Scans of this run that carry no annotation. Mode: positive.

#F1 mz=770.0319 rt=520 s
mz,intensity
103.0401,391
115.0791,519
117.0948,985
157.1261,879
175.1353,999
186.1279,611
233.1782,716
361.1888,334
389.2538,505
447.2935,505
477.2673,414
505.3392,356
535.3044,360
563.3710,409
651.3975,438
709.4374,471
766.5023,403
767.4850,590

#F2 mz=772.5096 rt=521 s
mz,intensity
103.0437,23
117.0954,77
157.1081,26
157.1260,31
175.1366,52
186.1290,24
233.1772,42
291.2204,22
313.2012,37
389.2517,57
419.2240,23
447.2929,37
505.3379,27
535.3141,25
651.3967,28
709.4398,40
767.4716,36
772.5068,999

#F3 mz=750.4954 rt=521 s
mz,intensity
103.0419,27
117.0952,71
157.1075,27
157.1264,23
175.1351,45
186.1266,41
233.1789,27
375.2012,26
389.2516,32
433.2463,24
447.2948,29
665.4113,28
723.4504,29
747.4858,99
747.8235,88
748.1597,58
748.4874,29
750.4940,999

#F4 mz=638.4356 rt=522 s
mz,intensity
115.0791,448
117.0948,999
133.0883,829
144.0802,518
157.1239,615
175.1348,560
313.1998,551
377.2195,430
389.2522,790
405.2487,497
447.2904,487
505.3298,505
563.3697,500
580.7232,421
623.3976,445
635.4102,805
635.7444,406
636.0817,799

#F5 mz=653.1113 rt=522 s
mz,intensity
87.0478,502
117.0951,942
133.0882,990
144.0793,537
157.1231,594
175.1349,840
177.1164,753
361.2021,506
389.2488,726
447.2917,819
505.3351,757
527.3373,449
563.3713,603
595.3932,999
621.4173,453
641.3812,766
650.0897,718
651.4282,511

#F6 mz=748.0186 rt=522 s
mz,intensity
115.0795,150
117.0939,450
157.1261,203
175.1360,325
233.1763,207
433.2451,190
447.2917,218
491.2870,142
505.3315,171
549.3325,157
607.3665,163
723.4509,161
744.4927,145
744.8448,620
745.0018,168
745.1832,999
745.5166,738
745.8499,429

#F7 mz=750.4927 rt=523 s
mz,intensity
117.0952,61
157.1062,25
157.1260,26
175.1365,46
186.1285,32
389.2530,40
433.2432,29
447.2942,35
491.2854,29
505.3374,28
549.3195,26
665.4064,28
723.4428,25
747.4861,92
747.8190,101
748.1533,60
748.4886,36
750.4935,999

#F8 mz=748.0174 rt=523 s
mz,intensity
87.0474,134
99.0856,134
115.0790,119
117.0954,420
157.1088,157
157.1238,151
175.1354,263
233.1769,274
389.2559,140
433.2428,142
447.2918,143
549.3258,142
723.4508,129
744.5002,144
744.8470,999
745.1818,819
745.5149,652
745.8445,316

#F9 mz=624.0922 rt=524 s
mz,intensity
81.0355,254
87.0480,406
89.0621,252
115.0800,322
117.0949,917
133.0915,368
157.1258,238
175.1347,499
210.1201,246
233.1783,305
331.2086,261
389.2488,309
447.2945,536
520.3198,341
563.3765,301
621.0736,652
621.4130,332
622.0282,999

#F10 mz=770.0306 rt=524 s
mz,intensity
87.0477,207
99.0840,237
108.0903,161
115.0807,232
117.0952,643
157.1237,203
175.1349,494
186.1297,202
233.1801,315
389.2503,185
447.2938,281
505.3422,190
563.3759,203
766.0195,198
766.5172,999
767.0223,558
767.4736,195
767.5331,255

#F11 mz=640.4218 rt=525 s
mz,intensity
89.0653,54
99.0840,58
115.0811,61
117.0950,97
133.0907,68
157.1207,63
166.0929,60
175.1382,127
233.1783,63
313.2021,68
389.2509,117
447.2980,102
563.3707,83
597.3420,55
637.4125,70
637.6852,66
637.9370,73
640.4200,999

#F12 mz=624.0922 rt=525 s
mz,intensity
87.0474,390
89.0630,440
115.0782,434
117.0954,623
133.0893,404
157.1254,348
175.1357,585
177.1185,318
313.2056,432
331.2077,336
389.2503,392
447.2908,675
505.3342,358
549.3539,360
611.3528,428
621.0827,324
621.4240,619
622.0275,999

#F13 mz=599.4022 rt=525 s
mz,intensity
117.0952,201
133.0890,125
175.1353,294
233.1767,97
313.2030,98
331.2116,202
363.1628,264
371.2394,140
389.2540,144
447.2969,163
505.3365,132
537.2830,117
563.3729,203
595.3297,96
596.0529,714
596.3907,999
596.7225,464
597.3882,195

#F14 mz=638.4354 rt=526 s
mz,intensity
87.0484,401
89.0653,299
99.0855,456
117.0944,854
133.0909,430
175.1346,389
233.1761,317
313.2016,426
331.2101,383
389.2524,837
426.2508,305
447.2935,999
505.3347,741
563.3751,460
597.3521,315
621.4189,327
635.0825,794
635.4052,364

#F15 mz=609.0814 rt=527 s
mz,intensity
89.0644,454
108.0892,470
117.0942,999
133.0903,975
175.1350,863
188.1059,382
313.2046,373
331.2135,707
389.2468,803
393.2096,671
440.2775,448
447.2954,650
448.3021,352
505.3359,873
563.3746,361
606.0641,611
606.3941,581
606.7332,608

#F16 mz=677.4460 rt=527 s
mz,intensity
89.0645,96
108.0893,99
115.0791,84
117.0933,141
133.0896,102
175.1359,96
389.2541,92
447.2978,119
563.3765,77
641.4412,193
641.9329,153
642.4370,101
674.1110,338
674.4410,468
674.7792,323
675.1067,150
675.4365,88
677.4463,999

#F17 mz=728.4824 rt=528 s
mz,intensity
87.0496,22
99.0837,24
117.0948,48
157.1057,20
175.1361,61
313.2005,25
389.2166,24
389.2521,39
447.2584,34
447.2970,33
505.3253,26
563.3538,33
621.3898,23
679.4669,21
699.9795,23
703.4600,25
703.7878,28
728.4814,999

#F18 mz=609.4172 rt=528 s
mz,intensity
99.0849,459
117.0944,999
133.0896,581
175.1373,826
233.1759,531
331.2095,411
371.2466,380
389.2516,956
393.2155,329
447.2965,896
448.2991,355
451.2495,500
505.3346,958
506.3425,372
563.3782,531
567.3298,451
606.0517,334
606.3997,396

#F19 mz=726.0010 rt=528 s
mz,intensity
115.0794,449
117.0947,999
157.1089,399
157.1250,800
175.1362,702
186.1287,369
233.1759,643
389.2517,559
447.2931,489
505.2960,384
505.3300,461
563.3519,387
621.3867,413
679.4238,421
699.4832,458
703.8017,372
722.4943,556
722.9865,376

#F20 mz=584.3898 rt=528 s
mz,intensity
87.0525,45
117.0956,127
157.1272,64
299.1419,999
300.1443,121
313.2047,54
371.2453,60
377.1865,63
389.2533,74
447.2981,80
461.2811,39
505.3314,64
581.0366,40
581.3803,430
581.7183,544
582.0482,245
582.3687,485
582.8710,233

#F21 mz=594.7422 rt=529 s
mz,intensity
117.0953,999
133.0906,383
175.1344,351
197.1180,246
233.1778,257
310.3122,268
313.2031,289
349.1859,420
389.2495,827
407.2251,257
447.2903,670
465.2686,246
505.3324,770
563.3809,466
581.3532,294
591.3959,285
591.7244,363
592.3877,462

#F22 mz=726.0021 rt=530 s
mz,intensity
99.0840,346
108.0890,193
115.0803,244
117.0955,670
157.1060,210
157.1260,234
175.1379,551
233.1781,240
389.2512,320
447.2533,194
447.2940,255
505.3266,191
563.3387,205
621.3841,310
679.4351,199
704.4654,212
722.4949,999
722.9972,304

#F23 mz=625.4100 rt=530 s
mz,intensity
99.0857,85
115.0795,68
117.0957,265
175.1335,68
233.1765,92
313.2071,71
331.2148,71
389.2494,138
433.2578,89
447.2969,68
505.3304,101
553.3185,69
611.3605,85
621.4133,86
622.0264,113
623.0375,105
623.6957,109
625.4096,999

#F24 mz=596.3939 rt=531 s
mz,intensity
89.0643,67
99.0841,47
115.0814,50
117.0963,143
175.1384,76
233.1801,57
313.2082,61
331.2146,62
349.1856,58
389.2507,155
407.2261,59
447.2929,166
505.3361,106
506.3348,65
563.3715,88
581.3515,51
593.3655,54
596.3931,999

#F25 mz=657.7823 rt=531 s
mz,intensity
87.0495,446
115.0806,442
117.0945,756
133.0889,700
157.1263,536
175.1353,631
177.1137,355
305.1595,344
389.2543,597
417.2626,313
447.2905,444
449.2676,364
477.3072,336
505.3312,329
537.3233,351
654.7602,627
655.0945,999
655.4317,451

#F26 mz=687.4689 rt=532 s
mz,intensity
89.0644,380
99.0842,385
115.0779,394
117.0949,999
133.0887,564
175.1365,664
177.1199,364
313.1988,389
389.2523,576
447.2921,674
505.3348,412
621.4230,446
629.4210,517
629.7532,548
684.9618,419
685.2091,444
685.4465,430
685.7088,385

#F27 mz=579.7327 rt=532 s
mz,intensity
87.0481,695
99.0850,329
117.0957,881
175.1371,583
177.1145,456
299.1392,434
305.1607,350
313.2014,701
363.2065,620
367.2272,350
389.2516,999
447.2964,838
448.3073,332
479.2848,500
505.3307,825
563.3778,465
576.7052,410
577.3798,602

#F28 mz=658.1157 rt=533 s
mz,intensity
87.0475,242
89.0643,297
99.0848,530
115.0782,218
117.0950,999
133.0905,355
175.1382,258
177.1160,299
305.1601,229
349.1845,190
405.2435,190
447.2931,342
505.3393,221
563.3804,250
653.4074,211
654.7566,383
655.0939,310
655.4312,342

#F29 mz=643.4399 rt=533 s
mz,intensity
87.0483,263
89.0645,539
99.0843,425
115.0794,301
117.0952,856
133.0906,503
175.1382,521
177.1174,321
233.1805,467
371.2444,356
389.2520,274
447.2923,376
505.3307,332
551.3480,278
637.4132,305
640.0853,601
640.4199,999
640.7506,432

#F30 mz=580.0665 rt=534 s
mz,intensity
117.0947,498
175.1366,454
233.1786,341
299.1408,999
313.1902,463
371.2459,417
389.2596,457
400.8515,301
421.2367,282
425.2629,304
447.2919,993
454.2755,301
454.7821,288
479.2881,457
503.3232,344
505.3397,818
563.3826,376
577.0464,410

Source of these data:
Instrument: impact
Run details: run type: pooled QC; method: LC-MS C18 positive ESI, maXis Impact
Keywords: Chagas, fecal, Trypanosoma cruzi
